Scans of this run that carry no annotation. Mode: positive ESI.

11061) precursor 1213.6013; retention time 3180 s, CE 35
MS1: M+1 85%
1121.3931 100
1195.9290 53
680.3977 52
1196.6786 49
1177.7709 26
1204.0955 23
945.7870 23
1186.0375 22
1194.3247 21
929.1306 10
430.2044 9
866.1827 8
916.5261 7
1184.6442 6

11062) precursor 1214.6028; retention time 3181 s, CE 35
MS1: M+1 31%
1122.4923 100
1178.6603 34
1096.3894 24
1085.0852 17
1186.6700 17
608.2473 15
1062.6429 13
1185.8302 13
1155.3025 10
1156.5497 9
1195.8342 8
1029.8365 5

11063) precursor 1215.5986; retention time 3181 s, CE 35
812.2657 100
966.7224 56
811.4731 42
607.5386 38
1122.4414 37
1011.4347 35
871.5623 32
1156.9014 30
907.3230 24
813.0671 23
1123.6908 23
1133.6104 23
1197.7461 21
962.7545 20

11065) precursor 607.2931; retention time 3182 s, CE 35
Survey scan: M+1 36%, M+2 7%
547.2794 100
548.3097 31
575.2909 6
579.4191 3

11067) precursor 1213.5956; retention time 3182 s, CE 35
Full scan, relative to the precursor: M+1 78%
1121.6699 100
1196.2074 32
794.0637 27
1109.5957 21
1167.2070 11
1181.7736 9
605.1262 8
606.1525 8
903.7408 6
593.0839 6
1127.8455 5
934.8356 4

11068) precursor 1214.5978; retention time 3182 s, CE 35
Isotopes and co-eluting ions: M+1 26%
1122.4836 100
1183.2339 76
1067.8699 67
948.5438 52
919.7246 43
1140.1758 43
1124.8026 42
1121.5208 41
822.5573 41
795.2606 37
1196.4758 32
1187.5443 30
883.4314 22
1113.4254 15

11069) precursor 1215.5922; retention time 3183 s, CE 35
1122.7104 100
1123.6792 93
811.6843 86
607.6799 62
803.0419 61
1183.7966 58
607.0486 58
1119.4752 56
566.3372 44
1084.7433 32
1186.6010 30
1078.5638 29
1156.8105 25
835.3030 21

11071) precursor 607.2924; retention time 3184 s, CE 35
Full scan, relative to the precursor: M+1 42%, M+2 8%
547.3300 100
548.3782 30
575.2646 5

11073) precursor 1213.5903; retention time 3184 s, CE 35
1121.3826 100
788.6549 46
1181.5021 38
810.9492 30
932.0979 28
604.5929 22
1185.3252 14
1155.0656 14

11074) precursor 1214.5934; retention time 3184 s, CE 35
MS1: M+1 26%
1122.6926 100
1121.7847 76
1196.3669 53
460.3416 53
1193.1299 49
1186.6008 41
1185.6021 38
1066.3066 24
487.2104 18
1078.2761 11
668.3892 9
520.8835 9
877.7159 7

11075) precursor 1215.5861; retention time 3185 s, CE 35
1122.8135 100
1156.7500 58
1123.6954 45
1152.8868 42
818.6997 38
1197.5765 37
402.0277 36
1080.1887 36
499.5934 31
1183.6541 26
1058.3751 25
608.4369 23
431.0085 22
1187.7834 20

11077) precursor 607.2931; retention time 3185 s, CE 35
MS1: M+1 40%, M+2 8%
547.2923 100
548.3161 27
575.2808 6

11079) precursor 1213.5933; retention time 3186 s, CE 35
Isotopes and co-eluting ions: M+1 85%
1121.5428 100
1153.6554 39
1122.5264 32
1125.7476 29
810.7456 25
1001.5509 22
1180.5114 20
1151.1964 19
524.5460 19
933.6455 18
1032.5952 17
1152.8220 14
1195.3989 13
623.2643 12

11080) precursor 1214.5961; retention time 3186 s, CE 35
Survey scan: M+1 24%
1122.6807 100
1195.9243 47
1153.9104 24
688.8737 21
1078.8154 21
1121.4539 18
1091.1851 14
1093.7291 11
654.3528 11
593.4390 10
1052.6605 10
589.6283 9
1156.6312 9
882.4681 7

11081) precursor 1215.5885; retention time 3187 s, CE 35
1122.6510 100
1170.0303 39
646.6402 37
573.1370 36
1096.0616 30
910.4048 25
450.2003 14
1043.3375 11
973.6902 10

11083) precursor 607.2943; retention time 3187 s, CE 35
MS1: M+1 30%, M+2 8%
547.3042 100
548.2797 29
575.2358 6

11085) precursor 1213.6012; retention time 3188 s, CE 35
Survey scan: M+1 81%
1121.5176 100
1155.7262 31
835.7037 17
1184.7383 15
692.4741 13
1068.9379 9
1180.6426 7
1082.9697 6
1127.0740 6
770.0415 5
1195.7661 4
1122.1801 4
1120.2271 4
1194.5986 3

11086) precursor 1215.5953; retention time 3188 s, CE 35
1122.6996 100
1123.5654 27
742.9136 27
1108.2072 19
1049.4888 18
857.0000 13
629.3948 13
988.4519 11
1150.5530 10
1187.1495 10
749.5325 10
697.4576 9
1157.9945 7
1197.7261 7

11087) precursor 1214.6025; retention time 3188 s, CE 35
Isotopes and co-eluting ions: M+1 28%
1121.6128 100
1196.3472 42
1122.7894 34
1195.6235 27
1157.0299 25
415.4269 21
1155.8644 19
825.0922 15
1075.6422 13
606.3247 13
737.2919 13
1137.2689 12
607.5986 12
1082.5317 11

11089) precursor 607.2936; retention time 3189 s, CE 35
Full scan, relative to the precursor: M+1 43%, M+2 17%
547.2909 100
548.2707 28
575.2812 6

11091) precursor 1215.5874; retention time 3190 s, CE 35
1123.9159 100
1122.4753 83
680.1505 81
839.6323 80
1154.8842 77
1197.8668 71
1184.4426 50
1196.2433 49
1109.5796 49
583.8794 48
1196.9102 47
1021.7838 41
1078.8376 35
766.6335 35

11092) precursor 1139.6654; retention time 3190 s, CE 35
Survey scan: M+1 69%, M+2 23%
1081.6021 100
1121.6030 37
1082.6921 9
1010.4819 4
1122.7046 4
1111.5513 3

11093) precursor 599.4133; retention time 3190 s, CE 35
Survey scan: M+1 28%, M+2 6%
507.4186 100
581.4045 32
221.1719 15
563.4009 7
281.1931 6
441.5107 6
233.2234 5
489.4136 5
391.3995 5
207.1271 4
299.2940 3
364.3931 3
377.2755 3
493.2615 3

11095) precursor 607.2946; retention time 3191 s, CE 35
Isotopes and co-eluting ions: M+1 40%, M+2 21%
547.2863 100
548.3401 27
575.2808 6

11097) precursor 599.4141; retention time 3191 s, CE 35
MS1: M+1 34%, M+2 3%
507.3096 100
581.4478 31
221.1509 13
281.2464 8
441.3378 7
563.4819 6
233.1206 6
377.2470 5
489.3626 4
364.2948 4
207.2276 4
415.4362 4
285.1428 4
299.2693 4

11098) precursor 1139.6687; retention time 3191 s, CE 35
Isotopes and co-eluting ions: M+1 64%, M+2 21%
1081.5668 100
1121.6201 40
1082.6519 10
1122.6718 5
1010.5201 5
1053.6067 4
1111.7201 3

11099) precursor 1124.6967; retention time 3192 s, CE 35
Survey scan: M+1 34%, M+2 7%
1066.6996 100
1065.8298 60
1106.7107 26
1105.6799 10
995.6490 7
1067.6133 6
1038.6987 5
994.5597 4
1096.7649 4

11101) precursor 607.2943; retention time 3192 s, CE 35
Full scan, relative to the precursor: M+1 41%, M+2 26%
547.3513 100
548.3076 29
575.2894 6

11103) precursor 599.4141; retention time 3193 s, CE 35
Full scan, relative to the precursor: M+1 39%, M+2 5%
507.3188 100
581.4329 25
221.1306 14
441.2681 7
563.3336 7
489.5085 5
281.2711 5
364.1315 5
415.3599 5
299.2245 5
377.1586 5
493.3601 5
391.3593 4
207.1954 4

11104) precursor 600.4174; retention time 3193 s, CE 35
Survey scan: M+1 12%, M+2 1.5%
507.3633 100
581.3632 45
508.3823 32
582.4260 18
221.0893 17
441.3010 8
233.2585 8
563.3895 7
377.2112 6
281.2613 6
299.1552 5
493.3062 5
207.1186 5
489.4345 5

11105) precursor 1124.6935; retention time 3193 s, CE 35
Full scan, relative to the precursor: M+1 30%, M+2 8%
1066.6212 100
1065.6172 50
1106.6597 28
1105.5817 11
1067.6833 7
995.6176 7
994.6129 5
1038.6626 4
1096.7382 4

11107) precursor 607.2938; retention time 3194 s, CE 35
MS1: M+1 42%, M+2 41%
547.2735 100
548.3154 28
575.2835 6

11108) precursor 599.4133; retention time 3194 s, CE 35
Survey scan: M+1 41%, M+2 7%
507.3077 100
581.3550 30
221.2656 13
563.4288 6
441.3433 5
281.2717 5
364.2875 5
233.2370 5
287.2724 5
377.3594 4
207.2196 4
209.2280 4
391.3278 4
489.3036 4

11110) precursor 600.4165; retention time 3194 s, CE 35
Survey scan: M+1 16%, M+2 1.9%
507.3489 100
508.3858 53
581.3964 43
582.4006 19
221.1297 15
391.3920 6
441.2957 6
563.3517 6
364.2079 6
377.2968 6
209.2167 5
401.3264 5
281.3132 5
207.2571 5

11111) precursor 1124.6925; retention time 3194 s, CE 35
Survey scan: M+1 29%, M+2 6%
1066.6284 100
1065.6613 36
1106.6901 24
1105.7253 7
995.6724 6
1067.6713 6
994.7063 4
1038.7277 4

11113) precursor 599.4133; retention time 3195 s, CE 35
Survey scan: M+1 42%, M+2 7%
507.2687 100
581.3770 28
221.2093 15
281.2887 7
364.2577 7
563.4673 6
489.3513 6
441.3713 6
299.3422 5
233.1445 5
415.3112 5
493.2863 5
391.2734 4
209.1203 4

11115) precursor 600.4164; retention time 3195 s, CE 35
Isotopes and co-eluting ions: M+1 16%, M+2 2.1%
507.3196 100
581.4197 46
508.2993 33
582.4188 18
221.1409 17
563.4069 10
441.2708 9
391.3962 8
377.3170 7
209.0862 6
281.2195 6
364.3188 6
493.3725 5
299.2560 5

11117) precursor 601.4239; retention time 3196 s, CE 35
508.3754 100
582.3907 72
507.5591 25
509.3500 21
583.3916 17
564.3975 11
222.1986 7
378.3432 7
442.3725 6
392.3239 6
365.2495 5
233.2542 5
494.4023 5
209.1850 5

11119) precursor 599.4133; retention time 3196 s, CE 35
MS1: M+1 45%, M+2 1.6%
507.3704 100
581.3958 34
221.1901 12
489.3485 6
281.2856 6
441.3734 5
299.3647 4
563.4454 4
377.3466 4
364.4067 4
391.4678 4
493.2955 4
415.3510 3
237.2514 3

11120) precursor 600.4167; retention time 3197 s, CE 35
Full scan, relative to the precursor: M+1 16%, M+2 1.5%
507.3540 100
581.3703 46
508.3651 40
582.3694 17
221.1291 16
563.3843 8
377.2751 7
299.2062 6
415.2515 5
441.3864 5
233.1277 5
209.1944 5
391.3408 5
564.4692 5

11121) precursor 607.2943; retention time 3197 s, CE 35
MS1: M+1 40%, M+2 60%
547.3251 100
548.3395 27
575.2924 6

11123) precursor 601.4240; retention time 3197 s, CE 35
508.3988 100
582.3584 76
509.4404 31
507.5361 23
583.3921 20
221.1461 13
564.4062 12
442.3328 8
222.1509 7
378.2877 7
391.0821 6
377.2845 6
392.2867 6
490.3743 5

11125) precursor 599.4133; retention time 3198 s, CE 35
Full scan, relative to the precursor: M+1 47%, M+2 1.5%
507.3271 100
581.4272 29
221.0873 15
563.4224 7
281.1517 7
441.3671 6
377.0947 5
209.2293 5
489.3849 5
364.3043 5
415.3035 4
237.2862 4
391.3900 4
207.2146 3

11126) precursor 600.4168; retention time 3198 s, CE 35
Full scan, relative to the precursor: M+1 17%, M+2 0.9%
507.3163 100
581.4066 48
508.3082 42
582.4080 20
221.1588 15
563.3324 8
377.2682 8
391.2952 6
281.2935 6
209.1311 6
364.2830 5
441.2731 5
365.2843 5
415.2672 5

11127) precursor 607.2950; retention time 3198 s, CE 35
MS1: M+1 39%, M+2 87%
547.3134 100
548.3237 25
575.2711 5

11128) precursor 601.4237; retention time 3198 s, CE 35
508.4059 100
582.3958 69
507.4882 26
509.4395 15
583.4337 14
564.4157 11
221.0883 11
442.4127 8
378.2927 7
222.2549 6
365.3214 6
233.2049 5
281.2152 4
209.2028 4

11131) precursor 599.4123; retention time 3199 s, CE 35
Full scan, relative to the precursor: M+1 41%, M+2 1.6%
507.3362 100
581.4100 28
221.1050 15
441.3588 6
281.1435 6
489.4588 5
364.3423 5
377.3281 5
209.0875 5
563.3972 5
391.2983 4
415.3295 4
247.0575 4
493.3506 4

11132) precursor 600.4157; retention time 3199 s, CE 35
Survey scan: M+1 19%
507.2999 100
581.3694 60
508.4106 53
582.3844 24
221.2291 20
209.0285 9
563.3304 9
441.3043 9
281.2053 8
493.3448 8
377.2403 7
299.2505 7
233.1584 6
359.3549 6

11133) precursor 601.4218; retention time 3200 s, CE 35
508.3613 100
582.3846 73
507.4555 30
583.3662 20
509.3325 17
221.1612 15
564.4483 12
222.1783 8
365.3338 7
378.2826 6
442.4204 6
209.2241 5
377.3150 5
494.3895 5

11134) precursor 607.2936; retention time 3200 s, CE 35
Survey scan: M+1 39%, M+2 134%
547.2858 100
548.2665 28
575.3034 6
395.2687 4

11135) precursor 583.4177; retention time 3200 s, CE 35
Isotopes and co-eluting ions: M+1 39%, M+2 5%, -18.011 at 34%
491.3102 100
565.4531 64
221.1654 20
375.2446 10
547.4665 9
425.3967 9
385.3151 7
399.3301 7
209.1793 6
283.3112 6
235.2867 6
477.4180 6
223.1557 6
403.3655 5

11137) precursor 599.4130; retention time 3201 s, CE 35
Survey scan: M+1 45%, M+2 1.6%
507.3161 100
581.2889 26
221.2247 11
441.3859 6
563.3284 5
493.3711 5
281.2413 5
391.1982 4
209.1758 4
364.4308 4
489.5176 3
377.2208 3
415.2645 3

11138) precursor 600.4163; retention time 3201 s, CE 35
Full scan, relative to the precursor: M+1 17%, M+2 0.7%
507.3079 100
581.3851 48
508.4155 29
221.0995 16
582.3799 14
563.3217 7
233.1745 7
377.1513 7
441.3838 6
281.1774 6
489.3785 5
365.3030 4
493.3159 4
299.2270 4

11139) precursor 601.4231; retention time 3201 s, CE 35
508.3706 100
582.4197 79
507.5029 31
509.4012 20
583.3851 18
564.3748 13
221.1918 13
222.2164 9
378.2598 8
442.2574 6
494.4754 6
392.3472 6
208.1532 5
365.2991 5

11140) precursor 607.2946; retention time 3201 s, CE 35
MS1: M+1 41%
547.2961 100
548.3057 30
575.3231 7

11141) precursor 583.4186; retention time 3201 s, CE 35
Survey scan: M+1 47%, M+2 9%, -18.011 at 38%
491.3139 100
565.3913 47
221.2217 25
547.4323 10
425.2638 10
375.3091 9
385.3000 8
377.3815 7
209.1231 7
287.3081 7
564.7188 6
509.4431 6
207.0107 6
399.2914 5

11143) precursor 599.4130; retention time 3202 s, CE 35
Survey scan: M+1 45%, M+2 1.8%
507.3128 100
581.3586 24
221.2098 14
281.2386 6
493.3328 6
563.4509 5
441.3207 5
233.2049 5
377.3167 5
415.2508 5
489.4338 4
364.3767 4
209.2477 4
207.2337 4

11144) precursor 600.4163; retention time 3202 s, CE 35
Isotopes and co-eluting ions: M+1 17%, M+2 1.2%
507.3743 100
581.3629 43
508.3594 35
582.4814 17
221.1096 15
563.4089 9
377.2545 8
441.3457 7
391.3875 6
281.3090 5
207.1493 5
415.3006 4
564.4352 4
233.2328 4

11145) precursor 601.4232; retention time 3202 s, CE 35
508.3389 100
582.3574 64
507.3469 19
509.3334 17
583.5167 16
564.4702 12
221.1608 11
222.1503 6
378.3234 6
392.3229 6
442.4058 5
207.0958 5
365.3369 5
282.2495 4

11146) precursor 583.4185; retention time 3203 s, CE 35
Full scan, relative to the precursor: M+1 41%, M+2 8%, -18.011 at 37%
491.2851 100
565.4330 61
221.2089 25
375.3238 13
547.4146 11
425.3785 10
564.7148 7
209.1862 6
477.3912 6
203.0370 6
509.4695 6
399.2843 6
211.1947 6
283.2508 5

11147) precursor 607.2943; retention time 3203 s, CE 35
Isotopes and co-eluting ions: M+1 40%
547.3524 100
548.3536 24
575.2903 6
395.2098 4

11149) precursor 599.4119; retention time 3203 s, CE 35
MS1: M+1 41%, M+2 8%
507.3255 100
581.3775 27
221.1730 11
441.3757 7
364.3561 6
377.3564 6
489.3750 6
563.4765 6
415.3898 5
281.1528 5
299.2012 5
493.4352 4
233.1112 4
373.3369 4

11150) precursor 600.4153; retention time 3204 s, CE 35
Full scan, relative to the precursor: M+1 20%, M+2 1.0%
507.3392 100
581.3890 41
508.3189 27
582.4793 17
221.0810 16
441.3264 9
377.1936 7
563.3560 6
391.3153 5
364.2512 5
281.2811 5
493.3151 5
207.2228 4
415.2416 4

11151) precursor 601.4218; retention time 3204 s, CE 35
508.3630 100
582.4399 77
507.5479 32
509.4509 22
583.5088 17
564.3834 16
221.1625 13
222.1031 12
378.3242 7
207.1528 6
209.2141 6
365.3676 5
392.3007 5
442.3580 5

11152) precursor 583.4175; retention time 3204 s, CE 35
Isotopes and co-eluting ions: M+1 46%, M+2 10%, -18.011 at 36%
491.3094 100
565.3881 82
221.1331 23
375.3538 14
425.2821 10
547.5457 9
247.2950 7
209.2189 7
377.2101 7
357.2961 7
399.2670 6
509.2814 6
385.3462 6
203.1839 6

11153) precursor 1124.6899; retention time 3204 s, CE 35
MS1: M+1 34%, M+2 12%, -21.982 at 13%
1066.6316 100
1065.6580 58
1106.6719 26
1105.6958 14
995.6581 8
1067.7209 7
994.6630 5
1096.6462 4
1038.6545 3

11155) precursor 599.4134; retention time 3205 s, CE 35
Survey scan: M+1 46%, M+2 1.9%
507.3303 100
581.4268 26
221.1399 12
441.3718 6
563.5153 5
281.2897 5
391.2891 4
489.5051 4
233.1561 4
415.3810 4
364.2868 4
209.1879 3
299.3036 3
373.3078 3

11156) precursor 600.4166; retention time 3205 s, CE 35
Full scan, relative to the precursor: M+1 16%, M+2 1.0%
507.2873 100
581.3929 41
508.4203 29
221.1398 17
582.3685 16
377.2283 7
441.3823 7
563.4207 7
209.1961 6
391.3112 6
281.2843 5
207.2333 5
299.3294 5
364.3038 5

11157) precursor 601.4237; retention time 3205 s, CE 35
508.3413 100
582.3683 68
509.3854 21
507.3239 20
583.4399 16
221.1260 14
564.4030 10
222.1453 8
442.3082 7
365.3202 5
209.1365 5
526.3208 5
378.3458 4
233.2881 4

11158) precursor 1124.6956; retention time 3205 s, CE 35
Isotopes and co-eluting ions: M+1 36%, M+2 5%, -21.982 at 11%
1066.6248 100
1065.6383 72
1106.6611 25
1105.6746 18
1067.6000 6
995.6259 6
994.6414 6
1038.6720 5
1096.6804 4
1095.5770 4
864.5851 3

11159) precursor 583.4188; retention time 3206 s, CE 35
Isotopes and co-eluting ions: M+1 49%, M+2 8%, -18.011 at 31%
491.3532 100
565.4021 69
221.1398 20
375.3784 11
547.3397 10
425.4109 9
209.0994 8
403.3463 8
509.3492 7
527.3890 7
247.1652 6
385.4230 6
283.2206 6
477.3784 6

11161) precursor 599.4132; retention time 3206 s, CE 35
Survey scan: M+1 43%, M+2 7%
507.3018 100
581.4807 26
221.2394 16
209.1891 7
563.4104 6
281.3415 5
441.3267 5
233.2279 4
415.2878 4
223.1215 4
377.2794 4
299.2961 4
364.2429 3
203.1924 3

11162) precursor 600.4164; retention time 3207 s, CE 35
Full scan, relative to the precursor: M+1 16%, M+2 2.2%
507.3037 100
581.4008 50
508.4024 35
582.4492 19
221.1528 18
281.1849 8
563.3876 7
441.2405 6
359.2490 5
365.3860 5
489.4302 5
377.3434 5
493.3495 5
207.1420 5

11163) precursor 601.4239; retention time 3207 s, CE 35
508.3538 100
582.3824 66
507.3134 21
583.4487 17
221.1979 12
564.3903 11
509.3195 10
222.1456 7
442.2604 7
378.2664 6
392.3019 5
494.3368 5
490.3900 4
365.2836 4

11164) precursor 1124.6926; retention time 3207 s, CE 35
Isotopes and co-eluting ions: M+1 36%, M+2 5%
1066.6395 100
1065.5730 77
1106.6401 27
1105.6470 16
995.6564 7
994.6185 6
1067.7114 6
1038.6343 4
1096.6802 4

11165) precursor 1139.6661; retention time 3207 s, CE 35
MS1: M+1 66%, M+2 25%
1081.6096 100
1121.6089 37
1082.7207 10
1010.6045 5
1122.7567 4
1111.6787 3
1053.6682 3

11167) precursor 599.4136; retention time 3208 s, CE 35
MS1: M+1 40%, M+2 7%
507.3139 100
581.4195 35
221.2196 18
563.4263 6
441.2767 5
281.2849 5
377.3115 5
364.3793 5
489.5121 4
207.2136 4
391.3999 4
299.2148 4
401.3018 4
263.2867 4

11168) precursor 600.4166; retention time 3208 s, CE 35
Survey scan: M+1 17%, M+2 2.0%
507.3070 100
581.3818 53
508.3251 37
582.4774 20
221.1623 18
441.2994 9
391.2663 8
563.4503 8
209.1190 6
299.3156 6
207.2445 5
489.3574 5
359.1088 5
281.2054 5

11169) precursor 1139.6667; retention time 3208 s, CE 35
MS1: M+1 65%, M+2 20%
1081.6163 100
1121.6128 40
1082.6849 8
1010.5168 4
1122.7153 3

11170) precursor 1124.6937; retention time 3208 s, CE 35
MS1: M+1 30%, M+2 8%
1066.6407 100
1065.7551 45
1106.6697 28
1067.7064 8
1105.6633 8
995.5703 8
1038.6185 5
1096.6091 4
994.5537 3

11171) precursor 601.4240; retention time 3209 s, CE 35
508.3541 100
582.3612 77
507.4445 27
509.3509 18
583.4422 18
221.1334 17
564.3956 12
222.1639 12
442.3524 8
378.2915 8
365.4158 7
392.3021 6
300.2747 5
209.2437 5

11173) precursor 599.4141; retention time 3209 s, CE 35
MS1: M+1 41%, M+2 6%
507.3500 100
581.3997 35
221.1656 23
441.4232 8
563.3654 7
415.3907 7
377.1761 7
493.3821 6
391.2329 6
281.2405 6
299.2025 5
489.4482 5
233.2239 4
223.2241 4

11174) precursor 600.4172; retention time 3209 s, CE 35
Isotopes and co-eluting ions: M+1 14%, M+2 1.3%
507.2954 100
581.3830 48
508.3653 25
221.1324 22
582.3898 19
441.3146 9
563.4032 8
377.2109 7
391.2576 7
209.2329 6
364.2920 6
281.1830 6
207.1564 6
365.3656 5

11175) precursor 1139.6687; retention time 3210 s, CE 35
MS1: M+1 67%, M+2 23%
1081.5732 100
1121.5796 36
1082.6960 8
1010.5614 4
1122.6478 3

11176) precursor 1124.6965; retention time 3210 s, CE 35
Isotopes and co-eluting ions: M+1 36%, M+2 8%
1066.6382 100
1065.7360 54
1106.6497 27
1105.6455 13
1067.6953 8
995.5573 7
1065.1129 6
994.5830 5
1038.6815 4
1096.6816 4

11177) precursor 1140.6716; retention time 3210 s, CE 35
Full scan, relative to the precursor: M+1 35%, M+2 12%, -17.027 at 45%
1082.6499 100
1081.6714 81
1122.6798 38
1121.6697 32
1083.6550 5
1011.5413 4
1010.5199 4
1112.7148 3
1054.7202 3

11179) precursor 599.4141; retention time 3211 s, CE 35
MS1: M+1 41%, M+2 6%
507.2896 100
581.4379 37
221.2282 23
299.2173 8
441.2604 8
563.4094 6
391.4222 6
493.4447 6
281.3281 6
223.1531 6
377.3307 6
207.1677 5
289.2166 5
209.1644 5

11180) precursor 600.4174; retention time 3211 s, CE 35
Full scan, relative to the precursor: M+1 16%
507.3306 100
581.3947 55
508.3411 30
221.2020 22
582.4536 21
299.1638 8
391.3055 8
377.2365 7
209.1721 7
207.1273 7
365.2773 7
233.1504 7
563.4071 6
419.4539 6

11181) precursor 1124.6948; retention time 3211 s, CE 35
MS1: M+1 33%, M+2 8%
1066.6543 100
1065.7216 59
1106.6519 30
1105.5867 9
995.6182 7
1067.6410 6
994.6189 5
1038.6406 4
1096.7744 4

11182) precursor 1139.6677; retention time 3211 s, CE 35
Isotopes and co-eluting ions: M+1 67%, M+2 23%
1081.5894 100
1121.5601 40
1082.6345 10
1010.4989 5
1122.6895 4
1053.5978 3

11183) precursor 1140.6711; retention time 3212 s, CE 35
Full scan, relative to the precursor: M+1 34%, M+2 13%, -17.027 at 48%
1081.5991 100
1082.6118 81
1121.6139 36
1122.6262 36
1083.6794 5
1010.5624 4

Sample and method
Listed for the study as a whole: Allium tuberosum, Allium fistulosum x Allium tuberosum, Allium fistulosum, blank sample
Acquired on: LTQ-FT (Thermo Fisher Scientific)
Run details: organism: Allium tuberosum; tissue: leaf; cultivar: Kinumidori
Study: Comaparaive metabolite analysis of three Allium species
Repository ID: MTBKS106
